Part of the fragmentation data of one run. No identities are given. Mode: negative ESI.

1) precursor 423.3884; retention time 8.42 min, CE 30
(255.233 100) | (255.320 3)

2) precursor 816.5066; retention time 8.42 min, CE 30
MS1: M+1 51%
(816.503 100)

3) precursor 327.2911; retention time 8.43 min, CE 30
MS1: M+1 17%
(281.286 100)

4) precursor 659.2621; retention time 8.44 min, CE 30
(152.996 55) | (171.007 100) | (201.342 18)

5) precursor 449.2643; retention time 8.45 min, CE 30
(276.375 7) | (281.247 100)

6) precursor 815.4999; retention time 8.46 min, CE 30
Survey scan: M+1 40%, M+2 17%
(815.499 100)

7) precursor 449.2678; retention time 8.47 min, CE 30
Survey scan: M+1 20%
(281.249 100)

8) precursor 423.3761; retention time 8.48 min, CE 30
(167.011 4) | (185.022 2) | (255.233 100)

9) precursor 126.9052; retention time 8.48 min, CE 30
(126.904 100)

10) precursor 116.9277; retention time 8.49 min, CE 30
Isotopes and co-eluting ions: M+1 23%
(100.926 100)

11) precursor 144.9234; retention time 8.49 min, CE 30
(100.933 100)

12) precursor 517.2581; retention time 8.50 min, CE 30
(141.003 4) | (159.083 26) | (281.248 100)

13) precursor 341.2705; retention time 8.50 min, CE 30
(283.264 100)

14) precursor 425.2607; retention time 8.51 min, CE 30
(255.233 54) | (256.238 70) | (257.240 100) | (425.261 32)

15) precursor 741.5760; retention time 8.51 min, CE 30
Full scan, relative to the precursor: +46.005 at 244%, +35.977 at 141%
(610.996 100)

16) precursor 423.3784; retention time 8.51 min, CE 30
(110.985 3) | (167.011 5) | (255.233 100) | (255.319 2)

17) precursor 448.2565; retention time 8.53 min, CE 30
(280.236 100)

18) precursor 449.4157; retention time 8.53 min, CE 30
(185.022 2) | (281.249 100) | (281.350 4)

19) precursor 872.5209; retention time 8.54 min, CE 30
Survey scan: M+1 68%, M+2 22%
(100.933 57) | (126.616 3) | (130.944 100)

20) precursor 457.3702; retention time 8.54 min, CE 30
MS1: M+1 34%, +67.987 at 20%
(313.257 10) | (367.305 9) | (385.315 100) | (457.372 29)

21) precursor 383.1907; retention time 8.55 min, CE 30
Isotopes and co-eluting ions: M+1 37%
(100.933 20) | (116.928 100)

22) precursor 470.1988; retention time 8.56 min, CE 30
(381.212 100)

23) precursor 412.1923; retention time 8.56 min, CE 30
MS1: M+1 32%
(283.263 100)

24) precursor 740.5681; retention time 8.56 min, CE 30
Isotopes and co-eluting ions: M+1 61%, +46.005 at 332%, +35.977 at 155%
(560.506 100) | (740.569 85)

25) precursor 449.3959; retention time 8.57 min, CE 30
(281.248 100) | (281.346 3)

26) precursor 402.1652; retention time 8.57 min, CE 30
(118.901 100)

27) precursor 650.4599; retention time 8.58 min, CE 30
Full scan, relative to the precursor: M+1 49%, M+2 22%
(218.273 4) | (366.187 100) | (650.458 66)

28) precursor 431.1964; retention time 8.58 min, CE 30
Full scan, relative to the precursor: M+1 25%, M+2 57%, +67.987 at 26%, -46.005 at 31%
(102.934 100) | (287.133 59) | (337.166 79)

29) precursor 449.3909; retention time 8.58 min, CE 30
(281.249 100) | (281.340 2)

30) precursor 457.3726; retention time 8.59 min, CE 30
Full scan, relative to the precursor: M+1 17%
(313.258 23) | (331.266 11) | (385.315 100) | (457.373 35)

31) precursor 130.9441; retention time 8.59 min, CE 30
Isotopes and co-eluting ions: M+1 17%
(100.934 100)

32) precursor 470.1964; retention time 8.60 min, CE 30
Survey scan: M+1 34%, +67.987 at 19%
(351.201 59) | (381.211 100)

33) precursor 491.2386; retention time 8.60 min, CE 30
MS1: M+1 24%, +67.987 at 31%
(167.014 11) | (255.234 100)

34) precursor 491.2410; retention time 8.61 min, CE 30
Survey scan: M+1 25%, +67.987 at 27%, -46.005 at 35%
(255.234 100) | (423.258 9)

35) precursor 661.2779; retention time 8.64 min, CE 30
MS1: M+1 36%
(152.996 100) | (171.007 92) | (433.232 74) | (661.275 37)

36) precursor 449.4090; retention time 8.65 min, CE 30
(281.249 100) | (281.351 5)

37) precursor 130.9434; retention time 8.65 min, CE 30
(100.934 100)

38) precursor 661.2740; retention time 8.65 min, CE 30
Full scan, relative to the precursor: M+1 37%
(152.995 100) | (489.268 47) | (507.279 48) | (661.275 74)

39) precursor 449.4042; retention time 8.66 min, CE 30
(281.248 100) | (281.332 3)

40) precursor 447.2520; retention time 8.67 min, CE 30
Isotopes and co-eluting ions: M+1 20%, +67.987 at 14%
(279.232 100)

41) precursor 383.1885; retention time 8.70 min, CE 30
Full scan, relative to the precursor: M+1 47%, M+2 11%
(116.928 100) | (236.437 6)

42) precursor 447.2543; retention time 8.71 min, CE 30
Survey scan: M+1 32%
(279.233 100)

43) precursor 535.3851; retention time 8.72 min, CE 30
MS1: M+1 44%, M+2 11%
(489.379 100)

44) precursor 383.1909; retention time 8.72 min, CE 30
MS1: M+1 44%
(100.933 27) | (116.928 100) | (365.948 16) | (383.190 30)

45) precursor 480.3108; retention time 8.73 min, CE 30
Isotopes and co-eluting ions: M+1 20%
(152.996 88) | (171.006 100) | (480.313 73)

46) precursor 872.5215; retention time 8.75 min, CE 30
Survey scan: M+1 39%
(130.944 100) | (467.963 11)

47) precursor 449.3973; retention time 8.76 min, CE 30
(167.011 3) | (281.248 100) | (281.353 4)

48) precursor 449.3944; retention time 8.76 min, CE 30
(167.011 4) | (281.249 100)

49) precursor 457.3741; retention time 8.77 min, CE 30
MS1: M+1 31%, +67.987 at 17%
(313.256 15) | (331.267 9) | (385.315 100) | (457.371 43)

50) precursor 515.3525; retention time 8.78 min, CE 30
(149.094 7) | (179.036 10) | (191.055 20) | (279.234 10) | (347.261 24) | (353.244 12) | (365.246 11) | (515.354 100)

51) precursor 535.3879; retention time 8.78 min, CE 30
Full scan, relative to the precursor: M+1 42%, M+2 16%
(489.383 100)

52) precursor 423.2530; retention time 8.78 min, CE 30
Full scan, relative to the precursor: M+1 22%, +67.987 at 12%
(255.232 100)

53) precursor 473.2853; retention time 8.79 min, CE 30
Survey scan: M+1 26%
(205.159 4) | (473.284 100)

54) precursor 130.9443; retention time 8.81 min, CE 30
(100.934 100)

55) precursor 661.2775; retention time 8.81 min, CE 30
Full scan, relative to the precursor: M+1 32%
(152.995 100) | (171.006 45) | (255.230 30) | (433.236 38)

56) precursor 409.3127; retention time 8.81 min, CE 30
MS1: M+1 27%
(409.311 100)

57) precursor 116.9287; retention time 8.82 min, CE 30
(100.925 100)

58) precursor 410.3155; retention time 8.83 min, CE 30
(410.316 100)

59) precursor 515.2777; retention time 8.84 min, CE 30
(179.036 22) | (191.057 49) | (263.152 14) | (347.261 100) | (353.089 22)

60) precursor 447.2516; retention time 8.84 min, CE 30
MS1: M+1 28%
(279.233 100)

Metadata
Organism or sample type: Ipomoea batatas
Mass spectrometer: Shimadzu LCMS-9030
Preparation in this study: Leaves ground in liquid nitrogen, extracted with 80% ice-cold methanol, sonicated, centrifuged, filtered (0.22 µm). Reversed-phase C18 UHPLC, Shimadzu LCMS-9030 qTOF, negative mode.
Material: leaves
Extract: 80% methanol
Method: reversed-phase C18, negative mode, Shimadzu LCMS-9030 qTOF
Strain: Jane
Sample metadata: sample source: leaves Biological Replication
Project: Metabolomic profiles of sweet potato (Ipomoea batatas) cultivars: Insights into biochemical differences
